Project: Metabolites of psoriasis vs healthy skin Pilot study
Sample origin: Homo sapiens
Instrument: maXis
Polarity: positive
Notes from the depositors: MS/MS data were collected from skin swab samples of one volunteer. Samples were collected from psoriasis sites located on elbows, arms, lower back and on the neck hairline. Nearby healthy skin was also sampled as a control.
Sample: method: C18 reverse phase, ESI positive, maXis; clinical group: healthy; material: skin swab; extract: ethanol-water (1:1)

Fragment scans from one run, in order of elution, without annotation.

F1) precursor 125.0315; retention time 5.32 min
x = [83.8671, 90.0221, 104.0236, 112.8594]
rel_int = [61, 100, 98, 16]

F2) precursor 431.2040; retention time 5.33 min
x = [80.9454, 119.0844, 133.0650, 133.1345, 134.0720, 151.0793, 200.8777, 226.9521, 235.1193, 279.1730, 281.1361, 290.8788, 295.0401, 297.1321, 302.9772, 329.1279, 343.0711, 365.8464, 371.2810, 372.2316, 399.3093, 413.1723, 415.2033, 416.2307]
rel_int = [20, 44, 100, 14, 18, 18, 11, 18, 13, 24, 25, 13, 23, 20, 12, 12, 15, 16, 14, 14, 13, 10, 9, 18]

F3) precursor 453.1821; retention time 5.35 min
x = [97.0697, 140.0718, 252.0383, 271.7887, 276.8361, 279.7445, 294.9376, 317.1710, 319.1248, 325.8899, 339.1131, 347.9263, 377.1608, 396.1810, 423.3278, 434.0664, 450.5087, 450.9054, 453.1869]
rel_int = [22, 21, 10, 14, 16, 7, 14, 17, 16, 12, 16, 5, 22, 14, 11, 14, 6, 8, 100]

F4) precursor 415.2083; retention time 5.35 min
x = [83.0480, 91.0359, 107.0842, 119.0857, 120.0865, 120.8939, 129.0511, 133.0633, 135.0823, 135.1028, 136.0820, 147.0645, 161.0945, 181.1034, 206.1268, 214.0125, 235.1528, 258.8694, 260.0542, 281.1294, 295.0400, 296.1217, 331.2156, 375.9033, 377.8483, 398.2651, 398.9239, 413.1964, 413.2651, 415.2132]
rel_int = [11, 15, 10, 100, 37, 12, 11, 11, 37, 5, 12, 11, 8, 10, 16, 21, 10, 7, 12, 7, 10, 12, 8, 10, 6, 15, 9, 9, 9, 27]

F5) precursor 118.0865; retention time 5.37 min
x = [78.0615, 118.0851]
rel_int = [20, 100]

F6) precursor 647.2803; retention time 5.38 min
x = [165.9984, 175.0234, 238.9264, 243.1020, 260.0764, 279.0299, 299.7020, 309.2724, 312.2301, 325.3803, 348.0484, 351.0664, 428.5133, 435.1602, 436.0398, 437.1960, 437.4191, 437.9680, 438.1943, 439.2087, 439.2670, 441.0229, 442.4644, 442.6944, 445.0775, 455.1999, 469.1103, 489.1863, 508.7469, 530.1265, 551.1057, 567.1440, 574.8918, 585.0845, 589.3671, 612.3616]
rel_int = [10, 11, 7, 9, 14, 10, 12, 7, 12, 9, 7, 7, 11, 12, 10, 100, 11, 9, 20, 11, 7, 8, 9, 14, 6, 12, 8, 8, 10, 8, 12, 8, 13, 6, 9, 15]

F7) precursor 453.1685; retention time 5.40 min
x = [189.8449, 199.0616, 206.9009, 223.9343, 316.8559, 357.0328, 405.4221, 424.8876, 449.4628, 451.1629, 453.1654]
rel_int = [10, 17, 20, 32, 12, 10, 14, 13, 13, 13, 100]

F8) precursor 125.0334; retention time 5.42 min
x = [88.9521, 125.0366]
rel_int = [81, 100]

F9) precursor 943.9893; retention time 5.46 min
x = [185.0547, 223.0843, 249.2623, 359.0340, 361.1540, 403.1118, 420.8487, 436.9289, 440.8103, 459.8095, 460.0184, 520.8895, 531.7438, 542.6868, 547.8767, 587.1592, 599.7309, 618.9024, 681.0409, 681.4456, 716.7383, 721.8139, 725.0220, 726.9610, 738.2011, 771.8476, 799.8274, 806.6560, 811.8588, 823.1927, 828.4828, 878.7703, 902.0051, 910.4372, 917.8000, 943.9963]
rel_int = [42, 48, 35, 45, 48, 47, 31, 38, 36, 55, 39, 29, 20, 29, 36, 42, 22, 32, 37, 36, 31, 28, 21, 34, 36, 32, 22, 38, 23, 26, 33, 33, 30, 49, 42, 100]

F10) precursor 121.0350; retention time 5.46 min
x = [79.0162, 88.0235, 97.0285, 101.0784, 102.9679, 103.0587, 105.0684, 106.0303]
rel_int = [37, 100, 42, 33, 29, 26, 31, 36]

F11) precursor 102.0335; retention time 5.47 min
x = [79.0182, 84.9593, 85.0271, 88.0228, 97.0280, 99.9483, 100.0318]
rel_int = [29, 9, 16, 100, 24, 8, 22]

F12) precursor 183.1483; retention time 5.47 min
x = [97.9654, 100.0756, 105.0317, 119.0041, 123.1117, 125.0293, 128.0436, 137.0578, 141.9631, 143.9927, 149.9865, 155.0710, 156.1403, 158.0684, 159.0020, 159.9686]
rel_int = [24, 49, 28, 41, 32, 34, 25, 24, 36, 27, 41, 40, 100, 18, 24, 35]

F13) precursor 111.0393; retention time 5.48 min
x = [79.0184, 87.0041, 88.0021, 88.0228, 96.0110, 97.0276, 99.0141, 99.0936, 99.8967, 100.0316, 100.9765, 101.0025, 102.0581, 102.1204]
rel_int = [56, 39, 27, 100, 50, 65, 87, 20, 30, 54, 28, 14, 46, 24]

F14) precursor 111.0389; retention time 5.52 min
x = [74.9286, 87.0036, 88.0209, 97.0279, 99.0151, 109.0152]
rel_int = [22, 51, 30, 100, 77, 34]

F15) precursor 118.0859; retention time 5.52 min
x = [81.1406, 82.3358, 95.2587, 118.0868]
rel_int = [6, 20, 20, 100]

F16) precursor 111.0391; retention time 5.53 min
x = [77.0933, 79.0160, 88.0215, 97.0325, 97.1246, 97.9295, 99.0138, 100.0239, 107.0070, 109.0360, 111.0400]
rel_int = [43, 100, 77, 30, 18, 44, 40, 49, 39, 34, 43]

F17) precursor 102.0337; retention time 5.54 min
x = [79.0183, 87.8102, 88.0222, 89.1998, 97.0281, 99.5315]
rel_int = [33, 31, 44, 17, 44, 100]

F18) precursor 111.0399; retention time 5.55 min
x = [87.0028, 88.1215, 91.0265, 95.0938, 99.0124, 100.0099, 100.0298]
rel_int = [100, 15, 61, 11, 62, 58, 48]

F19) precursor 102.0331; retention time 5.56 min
x = [79.0164, 82.0239, 88.0217, 88.0879, 89.0271, 97.0260, 102.0320]
rel_int = [40, 40, 100, 4, 30, 28, 20]

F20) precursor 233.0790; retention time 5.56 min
x = [101.0644, 111.0441, 175.0314, 177.0730, 210.9554, 213.9195, 215.1249, 217.1082, 233.0788]
rel_int = [50, 50, 25, 39, 17, 15, 30, 78, 100]

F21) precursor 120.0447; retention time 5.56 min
x = [84.9574, 85.0436, 88.0189, 98.9867, 106.0365, 113.9623]
rel_int = [55, 20, 70, 29, 100, 77]

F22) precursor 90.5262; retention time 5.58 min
x = [79.0164, 86.4333, 88.0245, 88.2149, 88.3194]
rel_int = [100, 11, 86, 33, 21]

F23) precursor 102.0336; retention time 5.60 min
x = [79.0171, 88.0231, 97.0278, 97.8625]
rel_int = [58, 100, 98, 40]

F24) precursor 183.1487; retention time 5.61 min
x = [97.9726, 113.9707, 123.0851, 125.0403, 126.0649, 135.1189, 141.9626, 156.1360, 159.9673, 161.9635, 163.9658, 164.0345, 167.1041, 179.9867, 183.1483]
rel_int = [54, 58, 61, 29, 39, 63, 65, 100, 61, 38, 52, 7, 57, 38, 41]

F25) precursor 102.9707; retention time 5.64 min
x = [79.0199, 88.0255, 92.0382, 97.0293]
rel_int = [44, 100, 29, 50]

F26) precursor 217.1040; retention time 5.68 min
x = [90.9810, 158.9621, 165.0676, 177.0996, 191.9738, 201.9301, 217.1048]
rel_int = [53, 36, 37, 51, 42, 44, 100]

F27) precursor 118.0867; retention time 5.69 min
x = [99.5315, 118.0863]
rel_int = [26, 100]

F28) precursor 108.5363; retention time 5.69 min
x = [79.0165, 95.0105, 98.5101, 98.7200, 108.5383]
rel_int = [42, 70, 100, 19, 40]

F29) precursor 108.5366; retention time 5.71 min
x = [84.1823, 86.5018, 87.0044, 95.4295, 97.5129, 98.0102, 98.5134, 98.5344]
rel_int = [2, 29, 25, 6, 28, 6, 100, 4]

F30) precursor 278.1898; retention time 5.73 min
x = [149.0313, 178.0798, 181.9392, 193.1048, 218.1065, 231.1704, 233.1331, 233.1605, 261.9364, 278.1928]
rel_int = [28, 23, 39, 39, 20, 28, 10, 24, 36, 100]

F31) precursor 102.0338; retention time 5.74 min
x = [79.0164, 88.0357, 97.0260]
rel_int = [39, 41, 100]

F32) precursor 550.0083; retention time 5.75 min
x = [132.9854, 166.9424, 202.1051, 230.9224, 231.9174, 299.9569, 319.1176, 337.0990, 339.1350, 341.0414, 397.9477, 407.9558, 434.8868, 449.0752, 471.0070, 510.9962, 519.0129, 519.5112, 526.9876, 530.1314, 531.4884, 533.4045]
rel_int = [39, 49, 46, 45, 38, 29, 42, 29, 62, 29, 57, 32, 42, 33, 10, 29, 42, 47, 100, 8, 38, 19]

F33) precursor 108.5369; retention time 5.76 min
x = [87.0054, 89.0064, 89.4590, 98.5117]
rel_int = [28, 19, 10, 100]

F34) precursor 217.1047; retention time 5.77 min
x = [80.9329, 130.0943, 153.9368, 174.9577, 193.0162, 194.9987, 201.1228, 217.1029]
rel_int = [23, 8, 24, 24, 31, 34, 13, 100]

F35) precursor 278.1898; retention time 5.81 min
x = [91.0606, 117.9935, 165.0931, 174.8790, 192.0206, 192.0729, 196.0552, 199.1459, 205.9271, 206.1222, 219.1735, 224.1457, 234.1389, 270.9145, 276.1189, 278.1901]
rel_int = [36, 19, 18, 39, 25, 7, 12, 31, 26, 39, 23, 36, 12, 26, 55, 100]

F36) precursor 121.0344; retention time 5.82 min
x = [79.0200, 84.9556, 100.0020, 100.0199, 102.9720]
rel_int = [100, 40, 32, 22, 63]

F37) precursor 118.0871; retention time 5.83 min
x = [91.0549, 99.0758, 113.9645, 118.0859]
rel_int = [9, 8, 12, 100]

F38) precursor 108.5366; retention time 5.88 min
x = [89.9636, 95.9039, 97.0148, 98.5120]
rel_int = [25, 35, 18, 100]

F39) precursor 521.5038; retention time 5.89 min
x = [141.0947, 143.1067, 184.0690, 210.0872, 215.0579, 236.9640, 240.9065, 259.0998, 288.8344, 302.9287, 310.9775, 323.1182, 332.9618, 351.0816, 355.2134, 368.7876, 411.9608, 454.9416, 482.2650, 486.7765, 497.0097, 498.5088, 498.9972, 499.5080, 500.2325, 507.5105, 507.9898, 508.4918]
rel_int = [62, 63, 48, 35, 43, 29, 21, 53, 58, 38, 40, 17, 47, 40, 35, 31, 44, 36, 64, 37, 54, 44, 58, 11, 24, 100, 43, 64]

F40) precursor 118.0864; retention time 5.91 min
x = [113.9624, 118.0873]
rel_int = [39, 100]
